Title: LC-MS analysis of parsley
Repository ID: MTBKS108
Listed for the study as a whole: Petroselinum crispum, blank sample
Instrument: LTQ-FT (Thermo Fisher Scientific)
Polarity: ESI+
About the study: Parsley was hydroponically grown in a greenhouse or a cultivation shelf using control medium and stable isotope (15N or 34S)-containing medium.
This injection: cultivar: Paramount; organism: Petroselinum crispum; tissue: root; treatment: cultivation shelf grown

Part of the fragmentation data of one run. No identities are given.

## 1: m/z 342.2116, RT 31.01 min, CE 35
* 135.1060/1000
* 324.2275/443
* 314.3787/310
* 296.2272/125
* 245.1399/120
* 307.2148/90
* 301.0073/82
* 333.0258/73
* 306.3503/64
* 298.3405/47

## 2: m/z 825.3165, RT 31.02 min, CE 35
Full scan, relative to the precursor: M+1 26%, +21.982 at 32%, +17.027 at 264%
* 796.8826/1000
* 561.2558/718
* 693.4979/636
* 758.1089/575
* 807.4314/343
* 663.3741/322
* 596.5819/253
* 692.4998/147
* 492.0747/135
* 358.4012/129
* 613.2966/123
* 629.2445/117
* 290.6988/111
* 485.4398/95
* 575.2637/94
* 483.8435/72
* 395.1625/72

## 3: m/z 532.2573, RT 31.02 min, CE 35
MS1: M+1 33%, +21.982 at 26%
* 403.1699/1000
* 385.2580/883
* 514.4742/496
* 424.7867/475
* 299.2703/292
* 338.9286/265
* 335.0986/260
* 352.7886/253
* 244.0567/242
* 320.6630/232
* 513.7905/225
* 485.8210/215
* 458.6772/206
* 324.3116/196
* 398.3063/194
* 231.0285/154
* 399.2720/132
* 370.4006/118
* 178.9989/116
* 308.2842/114
* 451.9922/110
* 443.2664/107
* 439.0521/101
* 467.9943/97
* 510.8947/94
* 417.1348/94
* 467.1143/89
* 249.0632/89
* 348.9308/86
* 388.3309/83
* 381.3489/81
* 441.9075/73
* 487.5026/66
* 377.9779/64
* 369.3300/60
* 457.4503/58

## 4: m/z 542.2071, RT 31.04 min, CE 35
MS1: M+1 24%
* 320.7902/1000
* 468.1152/961
* 339.1506/853
* 524.2386/839
* 507.1974/673
* 467.5003/544
* 525.1876/462
* 366.1030/461
* 480.3580/278
* 456.4868/263
* 466.3721/233
* 530.5784/194
* 527.0471/184
* 305.7889/163
* 363.0566/162
* 412.3690/157
* 444.3694/136
* 292.0659/133
* 501.8101/119
* 379.4276/115
* 333.1467/109
* 459.9622/102
* 425.2189/91
* 381.1257/89
* 391.1909/88
* 533.2303/88
* 314.8160/82
* 452.4516/77
* 443.2051/77
* 462.1396/73
* 332.2130/71
* 291.2004/68
* 488.8163/68
* 427.1594/66
* 413.1532/60
* 409.3938/59

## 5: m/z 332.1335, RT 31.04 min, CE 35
* 219.0809/1000
* 180.0594/803
* 279.0997/696
* 261.0013/624
* 169.9513/270
* 314.9026/175
* 314.1462/156
* 153.0881/124
* 215.1372/119
* 313.3732/106
* 243.0989/95
* 163.0350/81
* 144.9808/71
* 193.0623/54
* 286.0576/52

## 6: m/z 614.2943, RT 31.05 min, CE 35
* 596.2628/1000
* 442.2960/852
* 566.4142/752
* 484.4192/643
* 244.2387/521
* 544.4116/485
* 542.4276/469
* 250.7205/453
* 557.2233/424
* 328.3627/397
* 467.3260/375
* 367.1407/370
* 507.5900/369
* 569.6982/365
* 451.4960/313
* 579.2170/309
* 320.1205/308
* 547.8776/273
* 343.0339/268
* 554.4091/250
* 348.3381/245
* 421.7851/233
* 519.0707/232
* 597.1487/223
* 369.9504/209
* 347.3010/204
* 426.2344/191
* 604.3360/183
* 397.3712/180
* 452.3190/180
* 437.4833/177
* 315.1637/175
* 384.3066/174
* 254.2067/169
* 462.7466/165
* 498.2496/165

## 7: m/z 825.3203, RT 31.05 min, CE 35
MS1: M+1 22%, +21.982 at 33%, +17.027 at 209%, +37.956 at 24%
* 693.3232/1000
* 737.7311/712
* 806.4327/389
* 695.3207/382
* 601.7888/344
* 690.6676/323
* 764.9698/323
* 593.8098/275
* 450.1481/270
* 677.4589/256
* 551.3563/235
* 705.3879/227
* 311.1106/221
* 605.6500/190
* 332.0131/188
* 613.6120/180
* 622.1830/179
* 469.1187/173
* 669.7319/172
* 249.1230/138
* 444.9800/130
* 411.1068/125
* 410.4719/111
* 628.7847/90
* 603.3367/90
* 740.7938/76
* 509.5316/69
* 637.8409/55

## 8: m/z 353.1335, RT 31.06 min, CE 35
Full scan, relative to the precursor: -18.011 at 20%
* 335.1674/1000
* 336.1310/319

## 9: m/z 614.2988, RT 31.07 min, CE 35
* 505.5184/1000
* 548.8941/939
* 595.7131/769
* 582.7294/645
* 533.2892/644
* 596.3572/525
* 451.4414/433
* 409.2573/392
* 457.3558/379
* 280.3438/368
* 481.1553/352
* 604.8239/339
* 597.0831/333
* 445.1946/316
* 382.7917/316
* 432.1632/306
* 252.0338/302
* 434.4011/301
* 540.3328/281
* 541.8104/261
* 443.3109/241
* 463.1649/233
* 387.8879/218
* 464.4654/215
* 343.9520/211
* 452.5130/204
* 450.5250/203
* 329.9106/190
* 570.5775/184
* 438.2860/183
* 490.2647/183
* 605.8943/182
* 553.5013/148
* 276.2349/147
* 418.2042/141
* 243.2213/140

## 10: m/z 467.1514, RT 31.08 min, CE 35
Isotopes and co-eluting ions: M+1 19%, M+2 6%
* 422.3318/1000
* 260.2654/683
* 306.0115/613
* 379.1990/604
* 252.1407/533
* 449.9204/500
* 339.1302/499
* 431.8242/488
* 335.1693/454
* 396.9439/425
* 248.8889/417
* 279.2518/376
* 288.1873/284
* 432.7511/247
* 430.6639/245
* 424.2117/222
* 291.9873/217
* 272.2134/199
* 435.1808/186
* 415.0670/181
* 433.3549/176
* 347.3015/172
* 450.5440/170
* 458.3172/169
* 308.0867/167
* 391.1118/167
* 409.1558/160
* 253.1028/159
* 426.8403/144
* 382.0132/140
* 414.3316/135
* 429.4841/133
* 162.9469/121
* 288.9998/120
* 437.2375/118
* 149.0573/116

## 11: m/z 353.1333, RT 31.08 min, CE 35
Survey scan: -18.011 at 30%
* 335.1534/1000
* 336.1952/314

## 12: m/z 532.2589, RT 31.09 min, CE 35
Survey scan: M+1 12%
* 385.1682/1000
* 403.3910/861
* 514.3254/730
* 321.0674/423
* 417.0764/351
* 338.6758/339
* 324.2570/335
* 515.4423/335
* 353.3286/296
* 339.3292/283
* 394.1977/249
* 303.2134/209
* 231.0186/197
* 299.0462/185
* 281.2460/182
* 391.9012/163
* 406.9799/146
* 370.3158/137
* 443.1699/135
* 249.2133/135
* 335.2105/126
* 400.4432/122
* 236.0717/121
* 519.7062/109
* 179.0354/105
* 368.0284/105
* 496.1344/103
* 520.3107/103
* 352.3979/101
* 412.1519/101
* 411.2543/92
* 174.8664/88
* 243.8729/82
* 446.5255/79
* 276.8442/78
* 456.5435/77

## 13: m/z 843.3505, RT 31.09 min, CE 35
* 825.3139/1000
* 697.5430/395
* 272.0876/307
* 310.3284/269
* 579.0229/250
* 711.4834/232
* 826.1130/227
* 654.6542/213
* 583.6569/181
* 710.6337/170
* 714.0580/146
* 762.5312/120
* 440.3432/107
* 643.4014/107
* 713.3848/106
* 660.5001/94
* 451.1812/69
* 610.0423/65

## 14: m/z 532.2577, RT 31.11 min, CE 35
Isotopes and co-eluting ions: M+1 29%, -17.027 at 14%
* 403.2495/1000
* 514.4813/494
* 424.8279/468
* 385.2828/424
* 339.0155/255
* 324.1094/218
* 231.0216/198
* 524.4335/168
* 496.0538/166
* 369.1099/130
* 457.2495/117
* 501.0869/116
* 444.4948/110
* 363.9978/103
* 418.1469/101
* 513.5695/100
* 406.9180/93
* 248.9206/87
* 308.1516/80
* 378.3682/78
* 299.1931/73
* 367.3123/70
* 257.0356/70
* 523.6071/68
* 476.9927/64
* 486.3460/64
* 353.2833/64
* 338.0411/63
* 411.2207/62
* 337.1492/60
* 459.3906/60
* 217.9801/59
* 442.5061/57
* 349.4285/57
* 313.1542/57
* 303.1495/56

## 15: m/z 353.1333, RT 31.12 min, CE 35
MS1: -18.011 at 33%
* 335.1539/1000
* 336.1356/333

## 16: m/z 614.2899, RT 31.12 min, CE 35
* 452.1554/1000
* 596.1912/998
* 562.6498/744
* 467.1638/512
* 568.1767/433
* 438.2479/376
* 596.9930/370
* 482.3604/336
* 434.4213/326
* 322.1746/324
* 473.3591/304
* 578.1931/294
* 589.3629/266
* 425.0224/245
* 601.1122/236
* 343.2866/231
* 549.1654/217
* 605.2744/214
* 476.3156/211
* 244.3016/205
* 573.2172/197
* 565.4871/193
* 564.8467/182
* 427.0543/175
* 331.0592/165
* 437.2808/158
* 554.3058/154
* 411.9855/153
* 261.2010/150
* 362.2947/145
* 327.4046/140
* 440.2347/138
* 442.2271/137
* 411.2359/131
* 234.2460/129
* 480.1750/124

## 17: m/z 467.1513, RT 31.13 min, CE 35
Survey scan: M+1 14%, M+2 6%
* 450.3617/1000
* 422.1869/982
* 316.1474/508
* 288.1891/488
* 339.1708/317
* 431.2492/271
* 402.7247/269
* 415.3177/256
* 378.6627/245
* 396.2562/220
* 345.0990/214
* 306.2291/209
* 404.2089/202
* 202.1911/195
* 414.4726/180
* 163.1438/166
* 279.1983/163
* 449.1180/139
* 336.3513/129
* 322.1440/128
* 347.1887/126
* 438.5361/122
* 364.2054/120
* 456.8963/119
* 167.0291/118
* 335.1356/104
* 458.3736/104
* 215.2358/102
* 446.8196/101
* 370.1664/99
* 272.1776/92
* 401.8637/92
* 239.8680/92
* 168.1537/87
* 459.8130/84
* 261.0728/82

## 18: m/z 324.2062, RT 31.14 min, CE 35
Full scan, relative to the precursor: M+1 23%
* 268.1669/1000

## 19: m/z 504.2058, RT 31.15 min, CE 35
* 486.3357/1000
* 170.1023/146
* 468.3781/122
* 152.0332/70
* 450.3617/57

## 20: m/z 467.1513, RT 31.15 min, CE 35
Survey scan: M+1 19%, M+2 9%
* 288.1465/1000
* 449.2355/590
* 450.3160/480
* 339.0947/461
* 316.2419/420
* 335.1901/361
* 379.0533/323
* 306.0980/313
* 336.2175/310
* 260.2339/295
* 415.4408/270
* 252.1132/263
* 423.6692/254
* 418.8958/250
* 380.2498/248
* 317.1668/226
* 422.4392/226
* 432.0970/223
* 215.0259/221
* 427.0641/210
* 219.8893/173
* 328.8449/172
* 243.2854/157
* 320.8070/152
* 212.2360/143
* 417.3940/142
* 437.9134/132
* 458.4345/125
* 248.8812/113
* 163.1118/113
* 256.2452/100
* 300.2227/100
* 170.8059/96
* 406.3423/96
* 251.0770/95
* 424.3750/94

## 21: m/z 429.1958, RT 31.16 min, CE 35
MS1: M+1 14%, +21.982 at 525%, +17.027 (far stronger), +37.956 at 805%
* 411.3063/1000
* 341.1820/484
* 393.2679/351
* 420.1489/215
* 382.9693/189
* 328.8573/182
* 249.1646/158
* 267.2185/136
* 388.0130/117
* 385.0630/98
* 185.1350/78
* 412.1397/76
* 313.1471/67
* 391.3160/53
* 364.2594/49
* 307.0909/48
* 287.3169/47
* 349.3354/46
* 367.1914/45
* 221.2736/42
* 340.0389/42
* 218.9941/42
* 268.9211/40
* 224.8996/40

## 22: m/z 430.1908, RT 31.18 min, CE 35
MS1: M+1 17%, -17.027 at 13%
* 338.9086/1000
* 320.8662/800
* 163.0563/79
* 391.2057/73
* 303.0073/65
* 237.0448/47

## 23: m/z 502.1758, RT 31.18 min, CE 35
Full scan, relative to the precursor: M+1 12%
* 424.7911/1000
* 406.9665/610
* 388.9914/307
* 230.8726/274
* 291.0120/218
* 248.9572/200
* 302.9218/131
* 320.7694/75
* 484.3431/72
* 260.7333/61
* 273.0442/56
* 370.8289/48

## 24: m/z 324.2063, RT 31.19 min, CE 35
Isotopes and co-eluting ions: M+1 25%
* 268.1540/1000

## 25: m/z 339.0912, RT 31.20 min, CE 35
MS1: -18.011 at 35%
* 321.1108/1000
* 264.1042/159
* 159.0555/120
* 177.1079/107
* 302.8976/85
* 232.1126/79
* 322.2400/78
* 318.9749/57
* 130.0097/41
* 231.1581/40

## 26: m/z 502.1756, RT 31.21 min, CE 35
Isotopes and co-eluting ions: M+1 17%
* 424.8332/1000
* 406.9991/682
* 388.9981/298
* 231.0106/250
* 291.0215/174
* 249.0512/128
* 302.9523/107
* 272.9423/62
* 320.9622/57
* 373.2225/46

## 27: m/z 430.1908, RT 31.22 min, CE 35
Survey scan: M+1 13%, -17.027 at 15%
* 338.9827/1000
* 320.8632/869
* 338.3035/193
* 412.2675/139
* 162.9503/105
* 302.9456/64
* 145.0452/61
* 412.9571/61
* 236.8891/57
* 400.6721/47

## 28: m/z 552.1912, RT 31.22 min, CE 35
* 320.8390/1000
* 338.9391/639
* 356.2219/238
* 196.9788/192
* 358.6779/186
* 336.9960/131
* 534.2933/122
* 534.9083/119
* 322.9502/119
* 162.9494/112
* 179.0247/97
* 305.0650/79
* 263.0276/50
* 516.7579/42

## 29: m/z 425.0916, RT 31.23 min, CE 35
* 407.2658/1000
* 406.6639/843
* 389.1273/698
* 320.9357/343
* 230.9737/314
* 408.1559/312
* 379.1414/289
* 277.0741/238
* 415.3767/221
* 380.7238/198
* 363.3938/196
* 302.8820/192
* 263.1783/184
* 262.1292/165
* 365.0765/164
* 390.2395/135
* 248.0094/127
* 248.9309/126
* 217.0854/115
* 144.9427/108
* 226.9867/90
* 388.0297/84
* 278.0569/84
* 362.3606/82
* 293.1617/76
* 255.1559/76
* 397.0311/74
* 397.7897/68
* 344.2477/64
* 371.2017/64
* 122.1242/61
* 286.9646/60
* 267.3058/58
* 285.1079/56
* 343.3816/53
* 130.1667/52

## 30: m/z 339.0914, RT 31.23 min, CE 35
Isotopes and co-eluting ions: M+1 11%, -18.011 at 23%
* 321.0640/1000
* 264.1064/134
* 162.9782/114
* 176.9452/83
* 322.0313/80
* 303.1129/72
* 293.2420/69
* 278.9513/66
* 129.9957/47
* 295.1336/45
